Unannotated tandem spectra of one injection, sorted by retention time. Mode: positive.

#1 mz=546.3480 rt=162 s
mz <- c(89.0589, 135.0565, 189.0410, 191.0163, 207.0497, 233.0707, 481.2588, 497.2342, 498.2333, 546.3471)
intensity <- c(21, 8, 12, 7, 7, 12, 23, 19, 10, 100)

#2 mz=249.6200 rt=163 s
mz <- c(139.0518, 145.0172, 161.0638, 163.0284, 183.0798, 189.0441, 205.0896, 207.0553, 227.1056, 233.0696)
intensity <- c(18, 35, 42, 25, 38, 49, 34, 49, 100, 54)

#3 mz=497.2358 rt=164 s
mz <- c(437.2353, 495.2400, 497.2352)
intensity <- c(6, 59, 100)

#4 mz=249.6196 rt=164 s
mz <- c(139.0526, 145.0172, 161.0665, 163.0284, 183.0786, 189.0421, 205.0923, 207.0546, 227.1038, 233.0696)
intensity <- c(14, 47, 49, 30, 26, 28, 44, 35, 100, 36)

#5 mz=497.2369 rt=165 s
mz <- c(437.2357, 495.2414, 497.2383)
intensity <- c(12, 100, 12)

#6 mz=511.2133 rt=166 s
mz <- c(393.2120, 451.2148, 452.2215, 509.2214, 511.2171)
intensity <- c(7, 16, 3, 100, 29)

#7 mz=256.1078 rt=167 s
mz <- c(139.0523, 149.0379, 160.0679, 161.0676, 168.0588, 183.0811, 207.9477, 227.1046, 252.9585, 256.1083)
intensity <- c(10, 6, 7, 11, 12, 20, 6, 7, 7, 100)

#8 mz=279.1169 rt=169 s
mz <- c(89.0594, 138.0315, 147.0381, 160.0469, 182.0587, 204.0708, 205.0164, 222.0206, 249.0419, 279.1154)
intensity <- c(38, 72, 100, 91, 43, 60, 29, 18, 20, 90)

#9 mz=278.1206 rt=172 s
mz <- c(103.0433, 139.0517, 146.0430, 159.0457, 168.0587, 183.0798, 227.1043, 233.0712, 233.1314, 278.1198)
intensity <- c(9, 16, 12, 9, 16, 21, 19, 11, 8, 100)

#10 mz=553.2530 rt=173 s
mz <- c(133.0863, 437.2347, 438.2376, 495.2423, 496.2440, 550.3444, 553.2471)
intensity <- c(1, 4, 1, 11, 3, 1, 100)

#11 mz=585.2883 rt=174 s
mz <- c(207.1413, 296.9668, 427.0893, 474.9187, 494.0274, 523.8887, 526.2902, 527.2930, 583.2938, 585.2891)
intensity <- c(1, 1, 1, 1, 1, 1, 1, 1, 13, 100)

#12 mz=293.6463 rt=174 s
mz <- c(145.0174, 161.0661, 189.0446, 207.0554, 227.1064, 233.0704, 249.1209, 251.0797, 271.1294, 277.0954)
intensity <- c(25, 21, 32, 29, 25, 39, 31, 26, 100, 44)

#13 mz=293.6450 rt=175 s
mz <- c(161.0661, 163.0285, 189.0456, 207.0530, 218.1017, 233.0726, 249.1156, 251.0828, 271.1317, 277.0977)
intensity <- c(13, 23, 39, 26, 21, 43, 20, 37, 100, 50)

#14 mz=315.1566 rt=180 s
mz <- c(89.0619, 189.0446, 207.0555, 233.0706, 240.1165, 271.1296, 277.0973, 293.1514, 303.1084, 315.1582)
intensity <- c(8, 9, 5, 10, 4, 5, 7, 9, 4, 100)

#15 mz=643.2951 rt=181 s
mz <- c(525.2883, 526.2912, 583.2917, 584.3010, 641.2991, 643.2977)
intensity <- c(6, 3, 15, 6, 100, 16)

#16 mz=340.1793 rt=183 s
mz <- c(89.0612, 116.8404, 144.0776, 149.0120, 166.0880, 330.6894, 337.6733, 338.1699, 338.6768, 340.1796)
intensity <- c(2, 1, 1, 1, 1, 1, 2, 4, 1, 100)

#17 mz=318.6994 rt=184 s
mz <- c(80.0539, 89.0596, 102.0682, 111.0740, 133.0872, 146.0972, 155.1011, 175.0946, 177.1126, 296.1909)
intensity <- c(8, 99, 20, 19, 100, 15, 29, 10, 35, 11)

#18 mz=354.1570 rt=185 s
mz <- c(81.0332, 89.0596, 133.0858, 144.0740, 153.0805, 159.9893, 177.1106, 296.8950, 352.1532, 354.1569)
intensity <- c(10, 36, 16, 10, 10, 9, 14, 10, 9, 100)

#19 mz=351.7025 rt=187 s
mz <- c(87.0449, 89.0603, 122.0638, 133.0869, 144.0773, 166.0898, 177.1110, 188.1026, 210.1166, 221.1376)
intensity <- c(6, 100, 9, 47, 42, 42, 15, 14, 9, 9)

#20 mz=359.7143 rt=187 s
mz <- c(89.0598, 133.0872, 144.0790, 166.0905, 188.1042, 210.1162, 233.0706, 337.1660, 351.1998, 351.7016)
intensity <- c(100, 57, 90, 40, 26, 22, 31, 26, 24, 37)

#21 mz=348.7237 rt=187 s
mz <- c(87.0454, 89.0601, 102.0705, 133.0868, 155.1008, 166.0892, 177.1125, 199.1274, 221.1405, 347.1665)
intensity <- c(20, 100, 22, 68, 20, 17, 38, 20, 15, 11)

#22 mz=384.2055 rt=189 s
mz <- c(89.0608, 133.0866, 144.0748, 166.0917, 177.1129, 210.1121, 373.7165, 381.6924, 382.2016, 384.2058)
intensity <- c(7, 5, 3, 3, 2, 2, 2, 5, 5, 100)

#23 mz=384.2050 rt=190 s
mz <- c(89.0604, 133.0838, 166.0913, 177.1133, 188.1023, 232.1277, 373.7165, 381.6961, 382.1982, 384.2059)
intensity <- c(11, 3, 3, 3, 3, 1, 4, 5, 6, 100)

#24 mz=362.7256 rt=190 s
mz <- c(80.0547, 89.0607, 102.0684, 124.0816, 133.0866, 146.0942, 155.0997, 177.1120, 199.1258, 221.1399)
intensity <- c(14, 100, 14, 23, 97, 12, 37, 49, 14, 12)

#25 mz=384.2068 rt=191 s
mz <- c(89.0615, 133.0852, 166.0888, 177.1128, 210.1189, 232.1304, 381.6958, 382.1972, 382.6985, 384.2051)
intensity <- c(10, 7, 9, 4, 4, 4, 11, 4, 5, 100)

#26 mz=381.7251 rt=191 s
mz <- c(89.0596, 133.0852, 144.0764, 166.0907, 173.0827, 177.1096, 188.1044, 232.1279, 277.0978, 373.2132)
intensity <- c(100, 93, 46, 34, 39, 20, 81, 46, 41, 48)

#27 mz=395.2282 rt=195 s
mz <- c(89.0604, 133.0869, 134.0912, 146.0923, 166.0941, 177.1127, 188.1038, 195.0945, 210.1154, 325.9307)
intensity <- c(100, 57, 12, 10, 18, 27, 20, 8, 16, 9)

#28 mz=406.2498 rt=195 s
mz <- c(80.0561, 89.0604, 102.0671, 124.0823, 133.0868, 134.0869, 155.1013, 177.1125, 199.1279, 221.1372)
intensity <- c(41, 76, 7, 19, 100, 7, 18, 58, 12, 16)

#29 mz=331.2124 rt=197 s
mz <- c(103.0401, 150.1318, 151.1562, 156.1383, 192.0718, 207.0148, 233.0662, 254.9370, 308.8937, 331.2096)
intensity <- c(8, 6, 9, 11, 6, 13, 10, 7, 5, 100)

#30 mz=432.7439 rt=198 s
mz <- c(89.0599, 103.0399, 133.0840, 177.1093, 217.1043, 221.1358, 232.1271, 254.1405, 291.0880, 393.2146)
intensity <- c(74, 66, 45, 100, 63, 40, 57, 43, 40, 58)

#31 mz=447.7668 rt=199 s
mz <- c(89.0603, 133.0872, 144.0782, 166.0893, 177.1158, 188.1021, 210.1178, 221.1435, 232.1258, 439.2601)
intensity <- c(70, 100, 42, 50, 41, 45, 95, 28, 39, 56)

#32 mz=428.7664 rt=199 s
mz <- c(87.0444, 89.0608, 102.0671, 124.0820, 133.0878, 146.0925, 155.0981, 177.1129, 199.1258, 221.1379)
intensity <- c(22, 100, 26, 36, 88, 19, 41, 68, 10, 27)

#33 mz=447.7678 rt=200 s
mz <- c(89.0601, 133.0883, 134.0884, 144.0775, 166.0904, 177.1069, 188.1001, 210.1171, 232.1349, 439.2567)
intensity <- c(98, 100, 23, 44, 29, 30, 29, 31, 30, 70)

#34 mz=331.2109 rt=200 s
mz <- c(77.0212, 227.2001, 229.0424, 235.0409, 263.0054, 274.9970, 282.9925, 302.9407, 329.1927, 331.2091)
intensity <- c(3, 2, 2, 2, 2, 2, 2, 3, 12, 100)

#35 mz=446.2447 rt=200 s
mz <- c(89.0596, 103.0418, 124.0812, 133.0855, 166.0902, 173.0779, 177.1120, 188.1028, 221.1377, 439.2544)
intensity <- c(100, 61, 22, 74, 60, 20, 38, 25, 26, 63)

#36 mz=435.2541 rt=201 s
mz <- c(87.0424, 89.0600, 103.0423, 124.0830, 131.0742, 133.0854, 146.0943, 155.1048, 177.1125, 263.1472)
intensity <- c(22, 100, 26, 12, 18, 78, 13, 12, 42, 13)

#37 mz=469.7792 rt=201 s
mz <- c(89.0599, 133.0879, 144.0775, 166.0918, 177.1080, 188.1000, 254.1396, 461.2662, 461.7633, 462.2650)
intensity <- c(100, 50, 30, 41, 64, 26, 40, 78, 49, 25)

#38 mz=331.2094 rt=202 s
mz <- c(149.0136, 183.0874, 246.9703, 252.8676, 253.1514, 262.9421, 292.0678, 329.1500, 329.1965, 331.2091)
intensity <- c(3, 3, 3, 3, 3, 3, 3, 3, 34, 100)

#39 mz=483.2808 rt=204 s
mz <- c(87.0479, 89.0597, 133.0869, 144.0766, 166.0932, 177.1135, 188.1030, 210.1185, 232.1291, 254.1408)
intensity <- c(20, 100, 80, 29, 52, 48, 20, 31, 22, 21)

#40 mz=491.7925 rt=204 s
mz <- c(89.0607, 90.0657, 133.0859, 135.0986, 177.1107, 188.1040, 254.1523, 483.2734, 483.7863, 491.7998)
intensity <- c(100, 25, 94, 22, 35, 18, 20, 38, 29, 20)

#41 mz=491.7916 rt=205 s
mz <- c(89.0604, 133.0855, 144.0791, 166.0906, 177.1136, 188.1038, 210.1179, 276.1627, 483.2822, 483.7905)
intensity <- c(94, 100, 32, 26, 61, 48, 31, 26, 38, 29)

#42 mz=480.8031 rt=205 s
mz <- c(87.0455, 89.0612, 133.0874, 166.0876, 177.1123, 188.0981, 210.1127, 221.1398, 265.1721, 479.2453)
intensity <- c(13, 100, 40, 25, 23, 13, 12, 12, 12, 34)

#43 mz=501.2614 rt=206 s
mz <- c(80.0567, 89.0607, 133.0849, 160.0476, 177.1127, 221.1405, 243.1559, 327.1791, 499.2964, 501.2642)
intensity <- c(14, 72, 43, 16, 39, 36, 17, 15, 18, 100)

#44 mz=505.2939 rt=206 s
mz <- c(89.0608, 133.0864, 134.0902, 144.0774, 166.0916, 177.1121, 188.1064, 221.1393, 232.1327, 276.1598)
intensity <- c(100, 64, 14, 37, 39, 39, 35, 16, 38, 23)

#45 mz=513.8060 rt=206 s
mz <- c(89.0597, 133.0869, 177.1137, 188.1036, 210.1209, 221.1418, 232.1294, 298.1713, 505.2903, 506.2930)
intensity <- c(42, 100, 60, 36, 18, 17, 17, 22, 64, 14)

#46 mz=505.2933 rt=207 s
mz <- c(89.0598, 133.0876, 144.0781, 166.0877, 177.1129, 188.1064, 210.1155, 221.1375, 232.1270, 298.1759)
intensity <- c(85, 100, 54, 43, 53, 35, 46, 28, 25, 22)

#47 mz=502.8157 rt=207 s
mz <- c(87.0446, 89.0616, 124.0291, 124.0815, 133.0871, 177.1140, 383.4227, 491.7690, 501.2373, 501.2709)
intensity <- c(25, 100, 17, 17, 81, 65, 17, 18, 18, 23)

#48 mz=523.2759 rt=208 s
mz <- c(89.0610, 133.0876, 144.0754, 177.1111, 188.1024, 199.1238, 221.1410, 261.1340, 512.2831, 523.2766)
intensity <- c(28, 30, 15, 22, 8, 8, 9, 9, 8, 100)

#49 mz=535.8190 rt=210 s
mz <- c(89.0615, 103.0412, 133.0848, 177.1129, 188.1051, 199.1291, 210.1183, 232.1265, 527.3049, 527.8124)
intensity <- c(100, 70, 86, 61, 54, 43, 54, 96, 75, 60)

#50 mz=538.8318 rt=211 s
mz <- c(87.0451, 89.0598, 117.0886, 124.0803, 133.0854, 155.0981, 177.1120, 199.1294, 221.1370, 527.3134)
intensity <- c(25, 100, 13, 31, 71, 20, 74, 17, 31, 13)

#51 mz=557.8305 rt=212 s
mz <- c(89.0596, 133.0844, 166.0892, 188.1090, 210.1176, 276.1561, 549.3217, 549.8245, 555.2013, 557.8362)
intensity <- c(100, 29, 30, 22, 22, 32, 83, 54, 26, 50)

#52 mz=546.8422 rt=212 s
mz <- c(89.0601, 133.0872, 166.0930, 177.1117, 188.1069, 199.1247, 210.1195, 221.1400, 283.1775, 545.2894)
intensity <- c(70, 74, 56, 60, 25, 22, 20, 51, 16, 100)

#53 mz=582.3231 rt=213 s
mz <- c(89.0618, 133.0864, 166.0921, 298.1701, 571.3377, 571.8343, 579.3234, 579.8417, 580.3353, 582.3265)
intensity <- c(5, 8, 5, 5, 8, 8, 8, 15, 10, 100)

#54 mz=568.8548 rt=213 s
mz <- c(89.0595, 131.0702, 133.0845, 144.0770, 166.0907, 177.1149, 188.1021, 210.1199, 353.2203, 567.3019)
intensity <- c(70, 20, 72, 24, 41, 38, 28, 45, 19, 100)

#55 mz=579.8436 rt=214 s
mz <- c(89.0594, 133.0892, 144.0772, 155.1018, 177.1143, 193.0456, 221.1349, 237.0757, 571.3336, 571.8322)
intensity <- c(77, 100, 20, 24, 20, 30, 24, 29, 28, 29)

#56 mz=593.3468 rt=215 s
mz <- c(89.0602, 133.0853, 166.0898, 177.1093, 188.1044, 210.1190, 221.1384, 254.1446, 589.8121, 590.3139)
intensity <- c(89, 100, 37, 47, 48, 34, 22, 37, 28, 31)

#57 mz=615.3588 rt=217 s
mz <- c(89.0596, 117.0908, 133.0851, 144.0796, 177.1144, 188.1064, 210.1177, 252.1642, 611.8278, 612.3235)
intensity <- c(54, 18, 100, 30, 32, 28, 20, 18, 30, 25)

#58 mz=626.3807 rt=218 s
mz <- c(87.0433, 89.0608, 133.0871, 177.1137, 199.1264, 221.1404, 243.1515, 623.0285, 623.8796, 624.0358)
intensity <- c(9, 18, 24, 12, 10, 12, 14, 100, 11, 34)

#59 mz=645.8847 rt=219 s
mz <- c(89.0621, 133.0837, 177.1118, 237.1472, 500.2954, 540.2106, 635.3957, 643.4025, 644.0229, 645.8895)
intensity <- c(66, 88, 100, 38, 36, 36, 56, 55, 69, 100)

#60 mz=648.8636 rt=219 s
mz <- c(87.0441, 89.0608, 123.0816, 177.1120, 193.0447, 221.1360, 237.0780, 323.2025, 645.8799, 648.8604)
intensity <- c(61, 80, 43, 57, 45, 51, 47, 41, 61, 100)

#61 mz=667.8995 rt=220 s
mz <- c(81.0346, 89.0610, 117.0884, 133.0867, 144.0798, 232.1341, 516.9986, 608.0334, 657.4041, 667.8932)
intensity <- c(68, 44, 46, 56, 56, 56, 53, 44, 57, 100)

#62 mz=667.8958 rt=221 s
mz <- c(133.0888, 163.1186, 166.0942, 177.1106, 195.1036, 245.1549, 429.6547, 468.8765, 659.3846, 659.8888)
intensity <- c(100, 24, 25, 41, 24, 29, 30, 32, 42, 26)

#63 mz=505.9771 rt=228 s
mz <- c(80.0576, 89.0609, 102.0657, 124.0721, 133.0871, 134.0912, 146.0935, 155.0989, 177.1140, 221.1266)
intensity <- c(23, 68, 38, 16, 100, 18, 34, 55, 72, 17)

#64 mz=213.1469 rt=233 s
mz <- c(83.0879, 131.9280, 133.0722, 137.0834, 172.0871, 172.9538, 191.0824, 195.1291, 209.0904, 213.1474)
intensity <- c(12, 10, 8, 7, 10, 7, 7, 7, 9, 100)

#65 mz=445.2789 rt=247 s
mz <- c(95.0868, 103.0769, 177.0016, 208.8681, 215.1341, 239.1199, 249.1172, 331.1465, 435.9792, 445.2792)
intensity <- c(15, 17, 15, 19, 16, 20, 17, 15, 16, 100)

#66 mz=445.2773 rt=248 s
mz <- c(150.9896, 152.8816, 178.8895, 181.0905, 312.1768, 322.9043, 382.9394, 385.2242, 443.1652, 445.2789)
intensity <- c(7, 10, 9, 11, 8, 8, 9, 11, 7, 100)

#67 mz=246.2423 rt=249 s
mz <- c(88.0743, 99.0803, 159.1133, 187.9841, 206.0323, 218.0233, 226.8851, 246.2441)
intensity <- c(7, 9, 6, 9, 5, 6, 6, 100)

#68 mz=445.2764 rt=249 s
mz <- c(89.0627, 121.1029, 133.0979, 309.1457, 385.1402, 407.0140, 416.9902, 426.7978, 443.1733, 445.2798)
intensity <- c(7, 7, 6, 7, 6, 7, 13, 6, 6, 100)

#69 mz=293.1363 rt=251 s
mz <- c(109.1022, 124.0056, 163.0129, 169.1259, 211.1319, 230.0480, 233.1135, 277.1819, 291.2781, 293.1361)
intensity <- c(8, 8, 9, 9, 9, 16, 23, 10, 8, 100)

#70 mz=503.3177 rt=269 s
mz <- c(117.0875, 133.0877, 143.0827, 147.1132, 176.9758, 265.0433, 332.7961, 435.1678, 501.0090, 503.3196)
intensity <- c(9, 8, 9, 10, 9, 9, 9, 10, 10, 100)

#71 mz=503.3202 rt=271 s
mz <- c(121.0665, 143.0852, 163.1497, 229.9211, 319.1692, 353.1347, 381.1884, 477.2501, 501.3011, 503.3190)
intensity <- c(10, 8, 8, 8, 9, 7, 11, 8, 10, 100)

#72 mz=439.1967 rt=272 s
mz <- c(135.1106, 159.1230, 181.1239, 183.0619, 195.1317, 319.1516, 334.7274, 379.1728, 437.1820, 439.1967)
intensity <- c(10, 9, 12, 9, 12, 14, 10, 12, 8, 100)

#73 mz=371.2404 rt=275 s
mz <- c(113.0239, 134.9813, 139.1151, 163.1130, 177.1307, 186.1359, 237.1513, 369.1873, 369.3139, 371.2418)
intensity <- c(6, 6, 6, 7, 9, 6, 15, 6, 7, 100)

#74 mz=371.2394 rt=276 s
mz <- c(195.1365, 232.9081, 237.1470, 277.9756, 309.1743, 317.9829, 329.1953, 347.3647, 369.1839, 371.2403)
intensity <- c(11, 7, 14, 7, 12, 7, 11, 11, 8, 100)

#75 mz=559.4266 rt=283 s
mz <- c(115.0721, 116.0851, 117.0925, 118.0854, 133.9713, 175.1305, 245.1936, 376.0245, 541.3968, 556.8178)
intensity <- c(45, 36, 78, 38, 50, 58, 35, 45, 100, 36)

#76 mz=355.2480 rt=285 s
mz <- c(99.0784, 143.1163, 159.1190, 175.1114, 177.1628, 236.0952, 262.0900, 290.1771, 337.1705, 355.2459)
intensity <- c(3, 3, 3, 5, 4, 3, 3, 6, 4, 100)

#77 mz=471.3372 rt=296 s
mz <- c(89.0611, 133.0621, 147.1203, 171.1372, 172.1439, 408.1977, 447.1731, 453.3075, 455.3291, 469.2051)
intensity <- c(8, 7, 7, 100, 14, 7, 8, 10, 8, 19)

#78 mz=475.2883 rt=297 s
mz <- c(177.1261, 394.1315, 395.0156, 399.1921, 412.1207, 430.1348, 431.0997, 471.1160, 473.3104, 475.2888)
intensity <- c(3, 4, 3, 4, 13, 6, 3, 4, 5, 100)

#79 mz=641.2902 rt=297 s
mz <- c(313.2820, 343.1306, 344.1420, 356.2251, 485.7512, 534.9619, 578.6303, 580.5394, 620.9533, 639.2984)
intensity <- c(12, 100, 11, 10, 9, 10, 12, 13, 14, 22)

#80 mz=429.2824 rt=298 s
mz <- c(121.1039, 135.1023, 209.1345, 246.0304, 291.3195, 377.1188, 408.6698, 417.1457, 427.2257, 429.2820)
intensity <- c(7, 7, 6, 6, 6, 6, 7, 6, 8, 100)

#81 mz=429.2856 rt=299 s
mz <- c(119.0874, 143.0342, 225.0725, 241.9815, 263.9924, 288.2823, 343.1288, 391.1541, 427.2324, 429.2829)
intensity <- c(8, 8, 7, 8, 7, 8, 12, 8, 14, 100)

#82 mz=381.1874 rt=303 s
mz <- c(112.9465, 148.9696, 157.1059, 161.1303, 171.1362, 179.1411, 180.1566, 261.1479, 321.1703, 381.1916)
intensity <- c(10, 8, 9, 12, 11, 16, 8, 16, 27, 100)

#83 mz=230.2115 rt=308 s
mz <- c(90.0534, 124.9695, 156.0914, 184.2008, 192.9494, 202.2138, 212.1976, 230.2142)
intensity <- c(6, 7, 5, 7, 7, 44, 11, 100)

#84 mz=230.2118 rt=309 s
mz <- c(125.1305, 138.0930, 184.2049, 188.0731, 202.2132, 212.1829, 212.2039, 227.0809, 230.2128)
intensity <- c(3, 3, 3, 4, 21, 3, 7, 6, 100)

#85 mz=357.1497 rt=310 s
mz <- c(81.0686, 162.0233, 179.0590, 180.1703, 194.0677, 313.1832, 314.1884, 332.2003, 337.2200, 357.1456)
intensity <- c(7, 8, 8, 8, 7, 7, 7, 17, 7, 100)

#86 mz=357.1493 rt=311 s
mz <- c(86.1050, 119.0506, 168.0901, 206.0934, 225.0364, 244.0234, 246.1042, 333.2029, 355.2277, 357.1468)
intensity <- c(7, 8, 8, 8, 8, 8, 10, 10, 8, 100)

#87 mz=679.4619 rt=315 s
mz <- c(165.0962, 199.1549, 256.1767, 261.1458, 343.1037, 343.1304, 357.1491, 369.1312, 369.1519, 679.4623)
intensity <- c(8, 6, 6, 6, 6, 7, 12, 6, 6, 100)

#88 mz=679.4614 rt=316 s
mz <- c(184.1001, 241.9924, 335.1688, 351.2707, 357.1425, 411.2021, 508.2962, 676.7473, 677.2897, 679.4581)
intensity <- c(4, 3, 3, 3, 4, 3, 3, 3, 5, 100)

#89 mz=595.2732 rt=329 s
mz <- c(119.0841, 166.0864, 263.1482, 355.1901, 415.2126, 417.2293, 528.2784, 535.2510, 536.2561, 595.2767)
intensity <- c(8, 8, 8, 17, 9, 8, 9, 23, 8, 100)

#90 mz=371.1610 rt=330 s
mz <- c(113.0940, 161.0623, 203.1054, 215.0618, 225.1762, 277.1882, 291.1572, 315.9532, 355.2624, 371.1638)
intensity <- c(6, 5, 5, 5, 9, 7, 5, 7, 5, 100)

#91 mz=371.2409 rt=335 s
mz <- c(109.1004, 142.0767, 161.1337, 172.0135, 188.1396, 188.8057, 213.0182, 328.2056, 369.0879, 371.2413)
intensity <- c(2, 2, 2, 1, 2, 2, 1, 3, 2, 100)

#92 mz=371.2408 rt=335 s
mz <- c(91.0571, 120.9050, 125.0382, 133.1042, 247.0020, 268.2647, 327.2557, 329.1912, 369.3003, 371.2398)
intensity <- c(3, 2, 2, 2, 3, 2, 3, 2, 3, 100)

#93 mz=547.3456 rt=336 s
mz <- c(84.0881, 131.0867, 199.1667, 200.1738, 238.9615, 375.2105, 388.0798, 545.3194, 545.3653, 547.3450)
intensity <- c(2, 3, 4, 2, 2, 2, 2, 2, 11, 100)

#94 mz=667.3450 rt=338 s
mz <- c(131.0863, 157.1023, 367.2243, 487.2774, 549.2742, 607.3068, 608.3123, 609.2940, 610.2897, 665.3122)
intensity <- c(27, 29, 33, 44, 59, 100, 40, 54, 40, 61)

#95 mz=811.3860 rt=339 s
mz <- c(144.0919, 311.1989, 569.2991, 571.2746, 632.3118, 662.8218, 691.3257, 751.3414, 752.3529, 753.3375)
intensity <- c(56, 61, 55, 62, 79, 55, 71, 100, 94, 61)

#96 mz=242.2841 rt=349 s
mz <- c(95.0856, 159.0395, 196.0680, 201.2143, 224.1736, 242.2856)
intensity <- c(15, 5, 5, 8, 7, 100)

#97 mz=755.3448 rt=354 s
mz <- c(254.2012, 575.2844, 635.3229, 693.3426, 694.3510, 695.3313, 696.3263, 753.3681, 753.4993, 755.3441)
intensity <- c(9, 12, 10, 15, 9, 22, 12, 45, 15, 100)

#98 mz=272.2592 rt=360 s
mz <- c(153.1329, 157.0957, 212.2430, 213.2491, 219.2009, 230.2500, 231.2433, 232.2626, 237.8839, 272.2608)
intensity <- c(9, 8, 9, 7, 6, 95, 6, 10, 7, 100)

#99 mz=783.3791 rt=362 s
mz <- c(483.2758, 543.2948, 661.3510, 663.3375, 721.3892, 723.3596, 724.3694, 780.3934, 781.4016, 783.3796)
intensity <- c(12, 14, 13, 10, 9, 27, 9, 11, 73, 100)

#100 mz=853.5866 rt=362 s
mz <- c(169.1067, 178.1239, 225.1665, 379.1850, 385.1900, 407.3138, 555.1876, 689.4614, 851.3975, 853.5930)
intensity <- c(5, 5, 5, 5, 5, 5, 5, 4, 7, 100)

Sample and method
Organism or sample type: Homo sapiens
MS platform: maXis impact HD
Study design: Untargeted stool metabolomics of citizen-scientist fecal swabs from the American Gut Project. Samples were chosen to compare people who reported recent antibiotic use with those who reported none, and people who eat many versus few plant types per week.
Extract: 90% ethanol-water
Method: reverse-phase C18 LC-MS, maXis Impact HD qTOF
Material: stool (fecal swab)
Study: American Gut Phase 1 - Metabolomics
